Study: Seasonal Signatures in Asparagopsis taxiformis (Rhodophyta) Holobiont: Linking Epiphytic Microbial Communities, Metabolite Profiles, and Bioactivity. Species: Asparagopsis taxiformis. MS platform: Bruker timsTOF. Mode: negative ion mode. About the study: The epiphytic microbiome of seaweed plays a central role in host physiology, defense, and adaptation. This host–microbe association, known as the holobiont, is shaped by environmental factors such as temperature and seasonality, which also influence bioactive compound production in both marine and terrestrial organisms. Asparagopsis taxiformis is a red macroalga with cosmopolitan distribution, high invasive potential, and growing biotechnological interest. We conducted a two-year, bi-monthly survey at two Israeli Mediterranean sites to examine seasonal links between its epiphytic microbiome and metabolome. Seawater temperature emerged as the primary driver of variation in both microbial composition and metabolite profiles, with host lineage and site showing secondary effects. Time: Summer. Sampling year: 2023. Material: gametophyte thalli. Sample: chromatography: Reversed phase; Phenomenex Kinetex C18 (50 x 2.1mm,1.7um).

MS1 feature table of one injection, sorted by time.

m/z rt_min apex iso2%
690.2833 8.84 3.8e4 -
372.9634 8.84 2.1e4 -
479.3202 8.87 4.2e4 -
447.3483 8.87 1.2e4 -
255.2333 8.94 1.9e7 2
126.9049 8.94 1.3e6 -
585.5284 8.94 1.4e5 12
255.7122 8.94 1.4e5 -
255.6886 8.94 8.9e4 -
511.4732 8.94 8.6e4 -
255.4698 8.94 7.6e4 -
255.4584 8.94 7.3e4 -
255.7019 8.94 7.3e4 -
533.4552 8.94 5.6e4 -
255.4970 8.94 4.4e4 -
896.5429 8.94 4.1e4 10
443.2419 8.94 4.1e4 46
255.5844 8.94 3.6e4 -
255.5705 8.94 3.2e4 -
255.6031 8.94 3.1e4 -
255.5506 8.94 3.1e4 -
255.5313 8.94 2.7e4 -
491.3201 8.94 2.6e4 -
255.6107 8.94 2.6e4 -
255.6211 8.94 2.6e4 -
255.6387 8.94 2.5e4 -
255.6579 8.94 2.5e4 -
663.5055 8.94 2.5e4 19
561.4379 8.94 2.1e4 -
377.3059 8.94 2.0e4 -
337.2364 8.94 2.0e4 -
729.6254 8.94 1.7e4 25
255.8586 8.94 1.7e4 -
439.1717 8.94 1.5e4 -
886.5018 8.94 1.4e4 -
676.2703 8.94 1.4e4 20
355.1585 8.94 1.4e4 -
256.1421 8.94 1.4e4 -
323.2207 8.94 1.3e4 -
293.2488 8.94 1.3e4 -
256.0767 8.94 1.3e4 -
599.0529 8.94 1.2e4 -
295.2260 8.94 1.1e4 -
758.9104 8.94 9.8e3 35
256.4447 8.94 9.2e3 -
418.9516 8.97 2.8e4 -
420.9493 8.97 2.6e4 -
728.9443 8.97 2.0e4 -
590.4463 8.97 1.7e4 -
345.0726 8.97 1.7e4 -
255.8132 8.97 1.2e4 -
256.0434 8.97 1.2e4 -
743.4581 8.97 1.2e4 -
543.2456 9.00 1.2e4 -
355.3221 9.03 8.3e4 -
493.3358 9.03 4.4e4 -
560.2612 9.06 1.6e4 -
700.3241 9.09 9.2e4 6
516.2879 9.09 1.1e4 -
686.3082 9.12 1.2e5 6
303.2332 9.12 8.4e4 -
331.2644 9.12 5.5e4 -
362.3065 9.12 4.0e4 -
425.2939 9.12 2.6e4 -
408.3115 9.12 2.2e4 -
405.3042 9.12 1.8e4 -
680.3178 9.12 1.4e4 -
477.3582 9.12 1.2e4 -
301.2177 9.12 1.1e4 -
505.3922 9.12 9.3e3 -
427.2908 9.12 8.8e3 -
435.3227 9.12 8.1e3 -
281.2486 9.15 4.8e6 2
655.4210 9.15 8.5e4 10
611.5433 9.15 4.1e4 13
475.3425 9.15 3.0e4 -
691.3984 9.15 1.2e4 -
563.3986 9.15 1.0e4 -
922.5579 9.15 7.9e3 -
521.4008 9.18 2.4e4 -
604.4612 9.18 1.5e4 -
506.3849 9.18 1.5e4 -
295.2642 9.18 1.5e4 -
331.0564 9.18 1.4e4 -
560.4351 9.18 8.3e3 -
461.3633 9.22 4.2e4 -
604.4253 9.22 1.8e4 -
737.4509 9.22 1.1e4 -
727.0740 9.25 1.1e4 -
499.3631 9.25 1.0e4 -
695.3111 9.28 5.9e5 9
681.2955 9.28 1.7e5 9
545.2609 9.28 1.4e4 -
671.2668 9.28 1.1e4 -
388.3218 9.31 6.3e4 -
415.3065 9.31 3.5e4 11
451.3086 9.31 2.9e4 34
434.3270 9.31 2.6e4 -
415.3323 9.31 2.3e4 -
606.4402 9.31 1.5e4 -
547.4038 9.31 1.4e4 -
401.2907 9.31 8.6e3 -
307.2643 9.34 2.2e5 3
574.4506 9.34 3.7e4 9
587.2714 9.34 1.9e4 -
623.2478 9.34 1.3e4 35
407.2653 9.37 8.8e4 11
433.0814 9.37 4.1e4 23
376.3217 9.37 2.9e4 -
439.3092 9.37 1.8e4 -
422.3273 9.37 1.8e4 -
403.3315 9.37 1.3e4 -
589.4139 9.37 8.5e3 -
467.2865 9.40 2.7e4 -
618.4408 9.40 2.0e4 -
577.4138 9.40 1.9e4 11
269.2485 9.44 7.8e5 2
621.2766 9.44 3.1e4 -
594.2653 9.44 1.5e4 -
599.5435 9.44 1.3e4 -
569.2608 9.44 1.2e4 -
703.1824 9.44 7.9e3 -
577.2504 9.47 1.0e5 5
414.3373 9.47 1.0e5 -
548.2604 9.47 5.1e4 -
172.9105 9.47 5.0e4 -
591.2659 9.47 4.7e4 -
460.3428 9.47 4.2e4 -
477.3249 9.47 3.8e4 -
550.2395 9.47 3.7e4 -
575.2710 9.47 3.7e4 -
531.2450 9.47 3.4e4 -
441.3480 9.47 3.2e4 9
564.2548 9.47 2.4e4 -
487.3536 9.47 2.1e4 -
567.2214 9.47 2.0e4 -
611.2478 9.47 1.8e4 38
433.3338 9.47 1.2e4 -
387.3265 9.47 8.6e3 -
364.3218 9.47 8.3e3 -
659.1571 9.47 7.9e3 -
479.3737 9.50 1.4e5 -
561.4191 9.50 2.6e4 -
465.3586 9.50 2.6e4 -
453.2707 9.50 1.8e4 -
468.2888 9.50 8.8e3 -
591.4297 9.53 5.0e4 10
547.4035 9.53 4.4e4 10
658.2768 9.53 2.6e4 -
672.2922 9.53 1.9e4 -
572.4351 9.53 1.4e4 -
559.4037 9.53 8.5e3 -
402.3375 9.56 1.6e5 5
448.3429 9.56 8.0e4 -
429.3483 9.56 5.4e4 -
465.3252 9.56 5.2e4 31
475.3534 9.56 3.6e4 -
242.1762 9.56 1.7e4 -
557.2608 9.56 1.3e4 -
667.3966 9.56 9.7e3 -
765.4819 9.59 1.7e5 14
333.2800 9.59 1.2e4 -
588.4657 9.59 8.5e3 -
603.2219 9.59 7.9e3 33
390.3374 9.62 1.1e6 4
436.3428 9.62 5.3e5 5
417.3482 9.62 4.3e5 4
419.3275 9.62 4.3e5 5
453.3249 9.62 3.2e5 31
406.3323 9.62 2.9e5 5
463.3537 9.62 2.4e5 -
392.3167 9.62 2.3e5 4
433.3431 9.62 1.9e5 -
373.3222 9.62 1.1e5 7
450.3583 9.62 1.1e5 5
409.2989 9.62 8.3e4 38
545.2608 9.62 4.7e4 -
477.3691 9.62 3.6e4 -
409.3317 9.62 3.2e4 -
346.3115 9.62 3.1e4 -
363.3265 9.62 3.0e4 -
497.2744 9.62 2.7e4 109
423.3473 9.62 1.8e4 -
669.5942 9.62 8.8e3 -
395.3168 9.62 8.7e3 -
575.4344 9.65 8.8e4 -
579.2218 9.65 3.0e4 -
552.2105 9.65 2.3e4 34
187.8770 9.65 2.1e4 -
625.2272 9.65 2.0e4 37
602.4458 9.65 1.4e4 -
157.1234 9.65 1.1e4 -
598.2161 9.65 1.0e4 -
791.4971 9.65 9.1e3 -
295.2643 9.69 3.2e5 -
581.2020 9.69 4.1e4 36
535.1955 9.69 3.3e4 34
595.2169 9.69 2.4e4 37
600.4664 9.69 2.2e4 -
573.4191 9.69 1.5e4 -
